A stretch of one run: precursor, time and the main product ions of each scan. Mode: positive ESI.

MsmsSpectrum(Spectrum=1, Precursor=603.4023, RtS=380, m_z=[128.9400, 130.9382, 158.9483, 200.9376, 203.0986, 231.1296, 261.9036, 262.9165, 264.9160, 265.1281, 267.1479, 281.8788, 311.2810, 329.1701, 329.9357, 332.8276, 332.9071, 340.0600, 360.3051, 364.8873, 380.0903, 398.8714, 438.1828, 445.8482, 461.3118, 545.2961, 559.3335, 562.9523, 601.3731, 603.4035], y=[75, 67, 62, 376, 104, 71, 50, 121, 139, 54, 131, 54, 77, 52, 75, 48, 73, 79, 64, 69, 46, 73, 48, 79, 100, 50, 96, 44, 58, 1000])

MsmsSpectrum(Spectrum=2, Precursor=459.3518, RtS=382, m_z=[120.9692, 128.9370, 172.0884, 184.8746, 257.0288, 262.9096, 283.2495, 372.2111, 377.1936, 459.3537], y=[69, 142, 79, 77, 73, 53, 57, 57, 73, 1000])

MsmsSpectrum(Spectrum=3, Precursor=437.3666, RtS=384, m_z=[83.0657, 95.0652, 109.0836, 128.9395, 155.1023, 159.1025, 164.9098, 174.9561, 178.0727, 184.8797, 190.0104, 207.1206, 209.0676, 214.1471, 249.1938, 252.8705, 254.8846, 286.2260, 300.8699, 310.1985, 320.8557, 321.1323, 386.3136, 387.3134, 402.3325, 403.3179, 404.3230, 417.2880, 435.2692], y=[427, 348, 528, 247, 438, 685, 550, 382, 292, 1000, 528, 315, 495, 337, 337, 562, 258, 405, 505, 450, 247, 595, 247, 360, 258, 663, 382, 270, 337])

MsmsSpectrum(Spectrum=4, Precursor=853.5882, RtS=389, m_z=[158.9498, 174.9366, 200.9370, 216.9253, 227.9434, 242.9272, 252.8654, 264.9108, 272.9673, 295.9784, 310.9229, 311.1375, 315.1411, 329.2349, 336.9154, 346.2729, 360.3348, 378.9087, 437.1871, 442.8781, 446.8998, 449.8331, 479.1852, 530.8742, 540.8930, 541.1265, 580.1081, 582.8779, 583.8135, 588.7787, 652.9565, 689.9927, 714.8693, 769.9296, 848.3790, 853.5909], y=[81, 62, 126, 76, 89, 70, 72, 66, 116, 68, 510, 74, 58, 105, 70, 83, 122, 153, 128, 64, 395, 89, 66, 74, 60, 60, 72, 211, 66, 72, 62, 62, 60, 60, 74, 1000])

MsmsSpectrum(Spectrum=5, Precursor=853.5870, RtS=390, m_z=[124.9821, 158.9480, 164.9212, 181.0783, 218.9215, 237.0709, 242.9277, 252.8684, 268.9344, 274.2808, 290.8956, 310.9211, 311.9309, 336.9217, 377.2346, 378.9136, 379.2966, 381.9217, 394.8810, 396.8108, 430.9072, 444.8060, 446.9034, 456.8412, 459.1751, 514.8867, 538.9785, 541.0753, 570.9003, 601.1073, 686.6721, 720.9486, 760.8549, 795.6166, 816.7325, 853.5865], y=[78, 171, 102, 69, 75, 109, 71, 115, 131, 91, 135, 255, 124, 137, 73, 304, 78, 91, 69, 89, 78, 71, 231, 82, 78, 131, 102, 102, 86, 84, 84, 82, 89, 104, 78, 1000])

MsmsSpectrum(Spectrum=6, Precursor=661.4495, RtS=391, m_z=[80.9282, 93.0137, 128.9407, 136.0477, 148.0682, 153.0429, 184.8782, 200.9361, 225.8712, 252.8668, 253.8820, 258.2341, 266.8444, 284.9189, 288.9982, 289.0579, 297.9782, 299.0541, 301.2108, 311.2967, 321.1625, 321.2290, 342.9424, 346.7859, 360.3017, 366.8146, 387.1952, 420.8245, 456.8019, 479.1971, 501.1656, 506.2704, 526.1074, 592.4670, 658.3717, 661.4479], y=[53, 65, 56, 59, 74, 72, 152, 57, 65, 62, 69, 62, 57, 53, 48, 68, 66, 54, 66, 66, 50, 53, 48, 60, 54, 56, 62, 48, 63, 56, 54, 48, 59, 47, 57, 1000])

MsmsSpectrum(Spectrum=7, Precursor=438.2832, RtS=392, m_z=[93.0151, 140.9429, 158.9497, 184.8737, 194.9647, 212.0344, 232.8905, 259.0827, 267.1971, 306.1495, 325.1617, 371.2107, 384.3217, 390.0471, 410.1905, 435.2456, 436.2291, 438.2805], y=[177, 286, 166, 394, 200, 223, 114, 217, 149, 154, 240, 171, 400, 188, 154, 188, 223, 1000])

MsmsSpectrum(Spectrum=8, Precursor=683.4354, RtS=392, m_z=[90.9577, 128.9418, 176.9449, 185.8750, 200.9520, 203.9680, 216.1386, 226.0246, 226.9387, 272.9993, 278.8502, 326.9084, 329.9296, 344.1284, 345.2263, 349.1644, 351.1815, 351.8424, 365.8729, 374.9873, 382.2675, 386.7862, 389.8436, 410.8668, 411.0829, 411.1442, 412.0894, 437.1894, 443.0938, 484.1427, 506.6710, 514.8088, 589.4941, 662.8355, 671.7687, 683.4344], y=[71, 67, 39, 31, 52, 47, 63, 39, 93, 40, 43, 115, 35, 30, 46, 53, 38, 35, 71, 27, 37, 27, 31, 39, 39, 44, 53, 41, 55, 38, 33, 35, 38, 31, 32, 1000])

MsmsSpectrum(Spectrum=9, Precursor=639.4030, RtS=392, m_z=[85.0424, 90.9556, 140.1582, 159.9515, 160.9561, 171.0044, 179.8814, 184.8761, 210.0340, 220.9500, 226.9382, 229.1236, 261.1432, 264.9162, 300.1529, 301.1284, 306.8865, 330.8546, 351.1080, 369.8210, 389.8849, 394.8989, 414.7709, 462.8955, 471.1959, 507.2515, 518.1967, 520.3030, 573.0051, 603.4119, 623.8055, 636.4449, 637.3326, 639.4019], y=[53, 66, 54, 36, 55, 50, 47, 42, 72, 39, 53, 51, 60, 35, 55, 123, 31, 47, 48, 63, 48, 38, 44, 79, 60, 34, 36, 58, 48, 48, 39, 73, 35, 1000])

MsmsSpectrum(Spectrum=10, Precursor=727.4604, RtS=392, m_z=[109.0838, 158.9480, 202.9490, 209.0908, 226.9413, 252.8618, 252.9656, 253.8694, 270.8719, 289.1517, 296.9884, 303.3033, 320.8564, 379.9305, 388.7699, 388.8441, 391.1506, 420.8148, 431.2701, 438.9023, 453.1819, 454.9025, 456.8322, 458.8323, 524.8271, 539.0129, 582.8763, 614.8430, 619.1239, 645.4058, 661.4407, 662.4645, 688.4401, 688.9742, 691.0975, 727.4684], y=[105, 125, 135, 143, 273, 69, 87, 87, 97, 87, 128, 130, 260, 94, 66, 107, 77, 66, 66, 77, 82, 59, 135, 69, 107, 89, 79, 112, 64, 89, 69, 79, 69, 82, 74, 1000])

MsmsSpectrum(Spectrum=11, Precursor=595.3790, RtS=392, m_z=[132.9698, 148.9345, 158.9501, 173.0099, 185.8761, 186.8858, 200.9398, 213.1009, 226.9434, 230.1776, 252.8674, 253.1371, 253.8659, 257.9768, 259.1028, 268.2970, 269.8569, 280.8984, 284.9177, 338.3458, 346.7841, 360.3128, 371.0214, 390.1856, 409.1041, 438.8366, 439.0173, 459.3453, 463.3329, 509.2592, 583.0057, 590.5886, 591.2216, 593.2482, 593.3340, 595.3840], y=[53, 49, 39, 64, 46, 44, 101, 40, 54, 43, 182, 40, 39, 76, 54, 40, 35, 40, 40, 46, 52, 50, 41, 72, 41, 37, 40, 77, 56, 36, 35, 64, 73, 35, 65, 1000])

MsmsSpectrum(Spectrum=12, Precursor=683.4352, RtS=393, m_z=[90.9567, 182.9364, 200.9437, 226.9441, 234.1156, 242.9272, 278.9072, 294.8484, 306.1830, 310.9989, 316.8413, 324.8311, 326.8970, 347.2347, 349.1297, 352.8853, 357.1414, 360.1943, 364.1851, 368.8812, 373.0759, 386.7854, 389.2556, 437.1788, 439.2027, 484.7935, 525.3078, 530.8809, 537.3435, 538.9594, 621.0880, 647.4346, 651.9039, 660.9933, 681.2972, 683.4390], y=[212, 149, 172, 127, 104, 74, 81, 85, 83, 89, 53, 74, 49, 83, 64, 87, 76, 45, 55, 79, 64, 81, 51, 85, 70, 64, 113, 51, 68, 66, 59, 47, 113, 59, 53, 1000])

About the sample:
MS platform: maXis
Run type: medium control
Time: 72 h anaerobic incubation
Strain: Prevotella disiens DNF00882
Method: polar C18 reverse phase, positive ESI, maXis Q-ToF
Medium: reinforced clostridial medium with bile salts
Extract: methanol
Dataset: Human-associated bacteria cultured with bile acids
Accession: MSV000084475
